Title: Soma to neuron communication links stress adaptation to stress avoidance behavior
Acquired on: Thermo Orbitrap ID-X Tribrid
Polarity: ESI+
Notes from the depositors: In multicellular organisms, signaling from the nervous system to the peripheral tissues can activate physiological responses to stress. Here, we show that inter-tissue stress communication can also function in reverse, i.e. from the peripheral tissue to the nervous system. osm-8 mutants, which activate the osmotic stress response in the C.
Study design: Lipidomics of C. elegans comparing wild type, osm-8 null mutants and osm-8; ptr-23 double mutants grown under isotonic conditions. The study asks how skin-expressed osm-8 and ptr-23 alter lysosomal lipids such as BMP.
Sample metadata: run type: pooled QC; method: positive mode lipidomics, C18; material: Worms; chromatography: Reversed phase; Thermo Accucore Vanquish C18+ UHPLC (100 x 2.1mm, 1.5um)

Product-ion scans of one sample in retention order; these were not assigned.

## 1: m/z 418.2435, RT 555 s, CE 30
90.753/999
152.523/804
346.920/798
59.804/788
57.181/744
51.315/739

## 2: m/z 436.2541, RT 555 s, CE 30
149.023/999
99.044/201
168.847/173
354.953/163
270.054/155
55.915/145
190.082/142

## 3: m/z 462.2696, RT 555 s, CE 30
244.050/999
102.127/993
53.506/825
87.422/785
143.209/741

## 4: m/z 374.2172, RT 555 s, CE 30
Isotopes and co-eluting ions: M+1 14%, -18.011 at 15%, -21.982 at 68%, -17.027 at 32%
88.112/999
68.947/609
298.259/583
246.776/550
131.884/543
359.285/532
222.763/517
122.968/494
139.125/493

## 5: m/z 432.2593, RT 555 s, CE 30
88.112/999
79.896/298
223.857/249
258.299/239

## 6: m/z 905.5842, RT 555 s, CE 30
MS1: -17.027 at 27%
628.526/999
177.756/588
116.593/581

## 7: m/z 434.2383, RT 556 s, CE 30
88.112/999
194.119/709
86.047/673
115.112/656
181.058/592

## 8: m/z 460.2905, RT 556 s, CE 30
159.066/999
383.315/445
59.181/366
55.227/354
457.840/344
59.519/322
64.500/322
56.242/316

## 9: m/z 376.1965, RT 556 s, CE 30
88.112/999
154.069/562
152.040/471
111.042/430
89.050/412

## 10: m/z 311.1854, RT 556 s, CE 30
153.606/999
68.742/970
111.998/961
75.244/896
119.335/859
157.776/856
126.452/739
59.646/695

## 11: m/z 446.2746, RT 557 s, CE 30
88.112/999
102.128/470
83.085/456
338.707/390
155.107/373
52.042/360

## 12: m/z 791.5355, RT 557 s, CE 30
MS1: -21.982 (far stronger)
184.073/999
146.982/283
608.474/205
86.096/97
732.472/92
586.491/71
607.475/56
623.503/32
95.086/28
174.913/25

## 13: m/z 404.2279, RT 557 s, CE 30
88.112/999
283.126/676
133.021/648
218.012/604
65.982/598
315.711/569
126.072/562

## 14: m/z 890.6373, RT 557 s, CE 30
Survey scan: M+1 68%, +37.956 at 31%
184.073/999
832.587/83
308.581/27

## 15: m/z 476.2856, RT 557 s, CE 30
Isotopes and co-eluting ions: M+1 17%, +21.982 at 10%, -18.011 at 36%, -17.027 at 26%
137.872/999
54.616/896
363.949/875

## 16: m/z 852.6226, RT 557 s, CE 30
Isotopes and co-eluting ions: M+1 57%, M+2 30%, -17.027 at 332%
184.073/999
814.412/82
114.999/82
383.685/81
142.041/81
787.236/76
672.001/76
218.274/70
334.862/65

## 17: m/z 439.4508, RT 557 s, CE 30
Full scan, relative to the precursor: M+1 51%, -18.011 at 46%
68.607/999
215.354/890
100.360/884
62.361/854
358.925/849

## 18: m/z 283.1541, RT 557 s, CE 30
177.726/999
75.204/991
112.589/979
147.882/944
98.794/937

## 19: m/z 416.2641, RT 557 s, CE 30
88.112/999
136.862/519
153.728/508

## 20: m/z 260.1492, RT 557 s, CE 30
63.472/999

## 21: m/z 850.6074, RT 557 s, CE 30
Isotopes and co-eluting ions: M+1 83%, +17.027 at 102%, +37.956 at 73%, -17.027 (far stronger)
184.074/999
705.334/292
277.127/291
645.497/249

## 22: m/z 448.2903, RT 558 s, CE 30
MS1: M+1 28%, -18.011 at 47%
88.112/999
295.975/321
89.946/318
62.904/281
316.886/279
374.187/268

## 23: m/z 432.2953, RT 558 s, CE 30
88.112/999
95.609/443
56.704/443
85.961/430
124.964/411
158.386/406
112.585/403
76.726/383

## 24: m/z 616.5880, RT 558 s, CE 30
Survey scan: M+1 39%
171.030/999
94.334/897
241.200/871
191.627/864
183.396/856
129.417/842
422.690/837
210.638/782
86.263/766

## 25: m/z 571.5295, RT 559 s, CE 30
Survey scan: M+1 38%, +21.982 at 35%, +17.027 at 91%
290.993/999
89.059/965
229.788/924
137.131/832
78.983/829
86.009/719

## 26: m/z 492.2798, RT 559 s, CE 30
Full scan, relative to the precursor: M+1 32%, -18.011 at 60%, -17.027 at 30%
102.128/999
88.112/826
196.848/793
258.784/789
265.899/764
283.057/724

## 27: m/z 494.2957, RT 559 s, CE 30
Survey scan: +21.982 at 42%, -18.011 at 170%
433.522/999
159.135/990
223.375/852

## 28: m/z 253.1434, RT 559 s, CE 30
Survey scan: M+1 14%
169.804/999
162.796/941
63.512/925

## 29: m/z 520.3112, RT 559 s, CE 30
280.794/999
146.977/834
112.999/813
167.099/795

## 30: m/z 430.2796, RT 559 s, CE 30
88.112/999
116.676/642
56.829/599

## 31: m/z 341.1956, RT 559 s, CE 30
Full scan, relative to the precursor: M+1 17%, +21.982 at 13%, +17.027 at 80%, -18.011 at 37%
53.838/999
97.065/801
100.244/685

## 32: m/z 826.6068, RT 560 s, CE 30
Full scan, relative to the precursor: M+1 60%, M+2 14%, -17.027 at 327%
184.073/999
768.559/67
184.052/31
155.105/24
448.257/24

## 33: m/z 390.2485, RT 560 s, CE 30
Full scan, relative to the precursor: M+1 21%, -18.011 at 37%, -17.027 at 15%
149.023/999
71.085/176
165.163/159
167.033/156
237.103/142
169.084/141
121.067/133

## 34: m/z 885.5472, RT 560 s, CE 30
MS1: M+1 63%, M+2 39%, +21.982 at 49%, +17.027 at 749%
184.073/999
625.523/474
341.306/465
201.164/186
654.148/170
235.746/168

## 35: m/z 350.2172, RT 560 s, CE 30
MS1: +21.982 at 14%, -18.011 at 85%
125.097/999
148.155/941
60.918/930
272.110/902
126.868/898
76.951/881
89.001/880
230.158/877
100.047/864
123.971/832

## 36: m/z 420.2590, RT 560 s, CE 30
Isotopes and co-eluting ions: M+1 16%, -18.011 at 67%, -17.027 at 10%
97.065/999
329.224/979
68.544/928
72.813/926
181.146/890
64.847/866
127.499/840

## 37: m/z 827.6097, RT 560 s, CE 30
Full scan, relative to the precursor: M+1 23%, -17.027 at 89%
645.485/999
146.982/624
184.073/494
769.470/182
623.501/84
185.077/54
337.275/42
645.345/37
95.085/35
339.287/28

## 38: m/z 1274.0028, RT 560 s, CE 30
184.074/999
1219.243/113
146.981/112
270.209/97

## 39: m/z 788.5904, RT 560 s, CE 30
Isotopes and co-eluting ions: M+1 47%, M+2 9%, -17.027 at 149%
184.073/999
420.252/84
701.097/77
598.034/75
592.810/69
109.893/69
339.965/68
177.024/67

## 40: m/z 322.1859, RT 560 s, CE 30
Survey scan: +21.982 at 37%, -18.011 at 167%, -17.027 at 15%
114.094/999
308.900/839
134.350/776
78.657/710

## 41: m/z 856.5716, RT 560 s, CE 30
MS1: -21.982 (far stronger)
146.982/999
673.508/987
184.073/395
672.506/386
797.496/374
856.571/203
651.530/166
650.522/163
173.002/127
589.029/125

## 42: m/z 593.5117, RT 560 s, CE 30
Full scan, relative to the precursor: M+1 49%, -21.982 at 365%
593.511/999
67.971/125
350.823/115
81.356/110
76.494/107

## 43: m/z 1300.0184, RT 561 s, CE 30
184.074/999
1182.335/268
686.794/262
592.571/240
253.099/237
136.873/222
180.961/222

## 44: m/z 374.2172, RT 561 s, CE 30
88.112/999
316.487/904
57.340/897
55.566/893
55.587/750

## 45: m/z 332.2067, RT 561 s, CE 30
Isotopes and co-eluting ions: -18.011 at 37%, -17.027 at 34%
152.378/999
121.795/947
127.057/894
96.764/811
50.470/719

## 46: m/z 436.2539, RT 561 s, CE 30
149.024/999
299.780/303
399.746/300
124.034/292
84.889/286
324.888/272

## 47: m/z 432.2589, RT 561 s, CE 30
88.112/999
223.856/480
201.150/465
97.821/429
229.493/407
55.235/400
180.688/389

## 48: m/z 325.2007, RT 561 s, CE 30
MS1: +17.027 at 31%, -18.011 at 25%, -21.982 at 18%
123.080/999
297.185/961
50.058/959
144.882/906
50.061/847
66.922/822
53.901/808

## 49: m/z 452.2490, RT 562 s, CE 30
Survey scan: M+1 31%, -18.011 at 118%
52.943/999
128.233/991
109.841/991
124.390/889
188.603/874

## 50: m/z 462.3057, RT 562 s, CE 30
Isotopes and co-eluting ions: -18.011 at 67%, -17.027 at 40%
60.091/999
135.278/980
318.170/861
191.713/859
121.971/829
82.464/809

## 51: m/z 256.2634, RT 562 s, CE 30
256.264/999
111.044/214
220.620/182
105.003/178

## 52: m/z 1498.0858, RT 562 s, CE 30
184.073/999
768.551/73
730.542/51
184.052/30

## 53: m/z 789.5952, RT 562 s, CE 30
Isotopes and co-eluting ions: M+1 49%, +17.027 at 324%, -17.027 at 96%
607.468/999
146.982/647
731.461/349
184.073/274
86.096/217
585.491/188
298.271/50
85.957/46

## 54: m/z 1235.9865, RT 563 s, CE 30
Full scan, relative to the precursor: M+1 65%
184.073/999
541.918/155

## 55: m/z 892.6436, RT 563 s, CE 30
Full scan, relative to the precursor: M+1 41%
184.074/999
650.160/363
619.833/336
237.150/310

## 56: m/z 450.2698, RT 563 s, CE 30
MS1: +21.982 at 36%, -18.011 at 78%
95.904/999
356.881/822
241.024/817
57.059/800
109.002/739

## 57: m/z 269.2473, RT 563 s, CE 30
182.594/999
60.380/968
112.539/953
141.245/925
56.563/840
69.835/806
157.674/766

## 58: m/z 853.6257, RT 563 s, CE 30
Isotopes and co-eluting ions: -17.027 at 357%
671.502/999
146.982/831
184.073/399
795.497/266
649.521/266
313.819/73
131.912/68

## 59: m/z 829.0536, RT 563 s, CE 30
645.485/999
146.982/814
646.488/440
769.476/241
770.480/131
623.504/102
184.073/89
339.289/60
624.506/44
487.217/31

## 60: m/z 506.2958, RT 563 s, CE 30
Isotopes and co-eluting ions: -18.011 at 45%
223.536/999
66.530/917
112.041/912
351.398/809

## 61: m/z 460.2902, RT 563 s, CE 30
159.065/999
369.999/535
223.541/525

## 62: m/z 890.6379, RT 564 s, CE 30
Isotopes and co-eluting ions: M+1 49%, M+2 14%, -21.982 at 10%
184.073/999
864.906/46
153.959/46
748.795/42
421.690/41
134.046/41

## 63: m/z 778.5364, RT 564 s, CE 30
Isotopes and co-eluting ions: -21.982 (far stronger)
146.982/999
184.073/975
595.471/881
719.463/454
573.486/440
778.534/368
609.493/359
192.207/328

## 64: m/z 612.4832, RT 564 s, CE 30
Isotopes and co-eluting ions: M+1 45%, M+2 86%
368.353/999
612.484/258
123.117/247
311.293/123
269.248/91

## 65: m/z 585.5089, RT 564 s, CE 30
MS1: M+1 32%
113.060/999
173.082/525
457.817/465
113.858/414

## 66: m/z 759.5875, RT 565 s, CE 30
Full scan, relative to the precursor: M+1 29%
184.073/999
185.077/313
186.078/272
570.552/211

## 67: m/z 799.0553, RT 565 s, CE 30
184.073/999
146.982/130
185.077/105
86.096/90
524.314/75
154.922/68
335.187/63
97.070/61
121.889/60

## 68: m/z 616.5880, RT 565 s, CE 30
485.288/999
98.862/919
141.031/909
359.694/827

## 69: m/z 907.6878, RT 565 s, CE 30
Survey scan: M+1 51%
184.074/999
552.337/464
570.985/411
621.284/391
228.073/350

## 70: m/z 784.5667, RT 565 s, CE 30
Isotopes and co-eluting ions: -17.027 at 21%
184.073/999
185.077/381
186.078/325
86.096/56
187.081/56
184.052/51
184.095/36
136.887/34
150.869/33
700.206/32

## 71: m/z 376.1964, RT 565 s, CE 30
99.044/999
142.891/895
298.780/871
177.823/842
157.087/833

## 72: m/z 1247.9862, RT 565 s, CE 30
595.332/999
465.102/998
203.146/912
261.301/857
728.182/800

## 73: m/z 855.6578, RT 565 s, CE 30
672.506/999
146.981/747
796.492/271
184.074/254
235.891/178
192.914/164
640.505/163
731.813/160
650.523/158
199.240/140

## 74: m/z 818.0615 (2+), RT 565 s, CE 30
184.073/999
645.491/63
524.315/37
634.480/34
828.547/30
769.484/29
184.052/28
829.552/25
646.487/25
758.483/24

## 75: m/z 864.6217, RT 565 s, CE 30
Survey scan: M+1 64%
184.073/999
806.570/54

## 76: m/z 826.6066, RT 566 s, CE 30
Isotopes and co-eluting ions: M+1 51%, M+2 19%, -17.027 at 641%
184.073/999
768.551/55
207.518/38
196.566/33
125.000/32

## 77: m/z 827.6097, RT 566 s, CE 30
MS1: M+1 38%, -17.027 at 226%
645.485/999
146.982/487
769.475/273
184.073/197
623.506/83
339.290/62
487.222/29

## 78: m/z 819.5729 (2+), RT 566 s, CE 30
184.073/999
185.077/122
674.982/33
630.158/32
238.296/31

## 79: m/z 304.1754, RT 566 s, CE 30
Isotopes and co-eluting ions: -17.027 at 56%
78.010/999
95.049/944
153.875/875
121.062/873

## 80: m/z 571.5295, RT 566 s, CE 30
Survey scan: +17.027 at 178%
87.172/999
287.421/930
72.212/829
71.017/819
404.156/801
97.046/760

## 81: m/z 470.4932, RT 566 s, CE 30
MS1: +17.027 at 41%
146.879/999
76.909/999
145.121/993
444.329/972

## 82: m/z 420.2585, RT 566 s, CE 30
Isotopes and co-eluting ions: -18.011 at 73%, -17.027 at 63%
133.346/999
237.080/974
84.807/919
96.218/884
271.617/873
50.125/807

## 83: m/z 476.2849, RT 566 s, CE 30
226.282/999
460.158/665
56.956/647
261.896/622

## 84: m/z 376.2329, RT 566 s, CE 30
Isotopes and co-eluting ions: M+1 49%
296.563/999
287.575/891
71.871/790
216.386/768

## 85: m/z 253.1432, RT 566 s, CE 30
59.103/999
121.380/930
60.477/873
241.862/849

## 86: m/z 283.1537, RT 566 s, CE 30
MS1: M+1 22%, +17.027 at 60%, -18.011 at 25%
229.189/999
73.581/993
250.322/918
64.501/910
132.443/892
176.527/878
82.160/874
98.422/860
94.833/821

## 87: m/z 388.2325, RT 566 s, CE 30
62.546/999
110.565/927
73.171/924
71.266/906
372.559/854

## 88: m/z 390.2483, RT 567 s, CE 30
149.023/999
71.085/210
58.799/181
97.508/166
95.493/151

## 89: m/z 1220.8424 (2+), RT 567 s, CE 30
184.073/999
645.485/285
828.552/220
524.315/179
806.573/141
769.486/103
646.485/90
829.559/87
504.345/84
623.499/72

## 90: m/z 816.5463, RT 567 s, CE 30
184.073/999
146.982/196
645.486/147
633.488/104
86.096/86
440.884/61
151.845/57
125.000/55
318.026/54

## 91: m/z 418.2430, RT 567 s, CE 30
105.453/999
70.062/967
53.335/913
84.378/842
103.610/841
398.491/837
107.428/837
60.275/781
107.272/774

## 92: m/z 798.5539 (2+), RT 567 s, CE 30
184.073/999
645.484/140
1395.370/132
441.265/129
364.089/122
172.925/112
705.172/111

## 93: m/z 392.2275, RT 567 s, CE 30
149.023/999
150.026/415
71.085/143
194.852/94
51.897/92
94.130/86
60.063/81

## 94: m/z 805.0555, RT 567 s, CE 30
184.073/999
86.096/51
125.000/23
146.981/21
621.479/20

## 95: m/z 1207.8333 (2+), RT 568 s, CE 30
184.073/999
645.481/252
524.315/201
828.553/161
619.471/144
769.478/141
2335.437/99
1078.696/96
169.638/93
806.563/90

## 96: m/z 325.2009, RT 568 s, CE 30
107.278/999
159.801/946
52.911/933
78.703/899
194.518/893

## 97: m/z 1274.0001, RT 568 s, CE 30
725.426/999
424.419/978
582.670/952
189.696/910
233.386/879

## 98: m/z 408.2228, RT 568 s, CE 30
95.085/999
109.101/927
164.061/668
181.900/558

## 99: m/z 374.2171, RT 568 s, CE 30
96.785/999
76.610/967
176.027/950
78.193/861
56.602/859
61.613/841

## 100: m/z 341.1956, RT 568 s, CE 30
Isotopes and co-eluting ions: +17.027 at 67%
50.411/999
77.216/992
58.186/907
69.417/904
166.437/759

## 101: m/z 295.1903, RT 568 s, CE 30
254.467/999
143.066/910
282.598/856
131.501/832
77.067/831
111.812/766
127.280/748

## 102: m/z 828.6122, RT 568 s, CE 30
645.485/999
146.982/572
769.477/275
646.489/146
623.504/92
339.289/65
770.479/43
487.224/42
184.073/25
95.085/21

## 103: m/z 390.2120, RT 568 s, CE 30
149.023/999
276.437/280
192.313/231
122.707/219
95.085/216
78.850/205
86.289/199
90.948/190

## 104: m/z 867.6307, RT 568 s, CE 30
184.074/999
120.647/405
122.076/337

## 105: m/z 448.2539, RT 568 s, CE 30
50.026/999
82.821/924
323.697/918
91.467/906
221.774/895
234.475/856
186.296/835

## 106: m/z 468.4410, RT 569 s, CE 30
468.441/999
158.837/442
368.350/437
299.035/425
133.086/419
283.996/406
220.793/400
116.873/373

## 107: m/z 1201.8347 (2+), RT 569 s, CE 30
184.073/999
309.841/166
213.921/163
188.355/162
1369.098/161
323.368/158

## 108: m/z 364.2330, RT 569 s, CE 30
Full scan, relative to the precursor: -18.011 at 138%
113.605/999
305.127/983
220.487/964
50.457/960
109.795/956
76.112/938
159.760/912
136.344/908
179.253/908

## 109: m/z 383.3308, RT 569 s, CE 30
383.329/999
247.244/216
67.127/202
122.532/182

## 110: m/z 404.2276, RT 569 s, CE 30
59.510/999
248.436/939
114.182/932
50.850/866
233.057/832

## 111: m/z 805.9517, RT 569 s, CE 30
184.073/999
86.096/32

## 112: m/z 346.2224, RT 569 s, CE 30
82.759/999
239.163/967
200.547/952
139.885/947
149.213/943
155.522/939
147.775/932
188.834/931
123.602/905

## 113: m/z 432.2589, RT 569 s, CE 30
68.339/999
70.647/809
63.096/804

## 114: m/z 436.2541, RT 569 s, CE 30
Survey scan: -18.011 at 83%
380.954/999
111.965/950
155.029/868
107.880/829

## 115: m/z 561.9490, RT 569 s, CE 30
366.457/999
353.745/878
140.334/867
97.823/866
63.174/856
102.882/801

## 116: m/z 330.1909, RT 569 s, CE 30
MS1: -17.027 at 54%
80.790/999
126.822/994
54.633/898

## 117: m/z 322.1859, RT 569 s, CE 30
268.389/999
99.021/880
52.909/839

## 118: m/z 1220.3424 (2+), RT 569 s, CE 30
184.073/999
645.485/161
828.551/138
829.559/129
646.492/107
770.479/93
524.318/91
807.575/90
830.565/88
647.490/81
